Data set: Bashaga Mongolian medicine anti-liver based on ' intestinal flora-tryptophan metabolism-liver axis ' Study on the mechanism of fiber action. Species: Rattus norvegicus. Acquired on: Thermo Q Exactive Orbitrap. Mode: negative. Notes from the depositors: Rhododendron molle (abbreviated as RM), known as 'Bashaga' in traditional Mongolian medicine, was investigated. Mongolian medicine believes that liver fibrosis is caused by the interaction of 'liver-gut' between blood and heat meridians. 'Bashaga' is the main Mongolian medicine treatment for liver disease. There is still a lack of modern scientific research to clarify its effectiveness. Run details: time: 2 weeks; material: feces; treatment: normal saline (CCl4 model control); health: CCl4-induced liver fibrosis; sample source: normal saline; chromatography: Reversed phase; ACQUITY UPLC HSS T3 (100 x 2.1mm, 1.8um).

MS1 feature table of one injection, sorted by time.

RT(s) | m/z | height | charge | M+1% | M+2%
433 | 452.2782 | 4.6e7 | 1 | 24 | 4
433 | 552.2031 | 2.1e6 | 1 | 29 | 10
433 | 905.5630 | 1.9e6 | 1 | 48 | -
433 | 520.2655 | 1.4e6 | 1 | 27 | -
433 | 349.2383 | 1.1e6 | 1 | 17 | -
433 | 136.8905 | 8.2e5 | - | - | -
433 | 537.2558 | 7.9e5 | - | - | -
435 | 373.2053 | 1.6e6 | 1 | 18 | 4
435 | 311.2227 | 1.4e6 | 1 | 21 | -
439 | 271.2278 | 8.2e5 | 1 | 15 | -
442 | 540.3306 | 4.6e6 | 1 | 27 | 5
442 | 557.3206 | 4.4e5 | 1 | 31 | -
444 | 224.9083 | 8.1e5 | - | - | -
448 | 449.3273 | 5.8e5 | 1 | 35 | -
450 | 295.2277 | 1.4e6 | 1 | 19 | -
455 | 478.2938 | 2.0e6 | 1 | 26 | 4
457 | 455.3167 | 1.1e6 | 1 | 37 | -
459 | 436.2831 | 1.7e6 | 1 | 21 | -
461 | 457.3328 | 4.1e5 | 1 | 35 | -
463 | 466.2938 | 4.2e5 | 1 | 22 | -
466 | 566.3460 | 2.2e6 | 1 | 28 | 5
468 | 233.1544 | 1.3e6 | 1 | 16 | -
468 | 363.2542 | 1.1e6 | 1 | 25 | -
477 | 466.2938 | 8.3e5 | 1 | 27 | 4
479 | 297.2434 | 1.6e7 | 1 | 19 | 2
479 | 397.1683 | 8.6e5 | 1 | 23 | 11
479 | 422.1084 | 5.4e5 | 1 | 21 | 60
479 | 328.2492 | 4.5e5 | 1 | 14 | -
479 | 365.2300 | 4.4e5 | 1 | 19 | -
481 | 462.2991 | 4.9e5 | 1 | 27 | -
483 | 567.3533 | 4.2e5 | 1 | 32 | -
485 | 144.9223 | 5.2e5 | - | - | -
490 | 407.3167 | 1.0e6 | 1 | 25 | -
498 | 457.3324 | 9.5e5 | 1 | 35 | -
498 | 385.2748 | 5.3e5 | - | - | -
500 | 122.8930 | 5.4e5 | - | - | -
505 | 377.2696 | 3.8e6 | 1 | 24 | -
505 | 407.3165 | 1.6e6 | 1 | 26 | -
505 | 537.3280 | 1.1e6 | 1 | 28 | 6
505 | 493.2936 | 6.3e5 | 1 | 30 | -
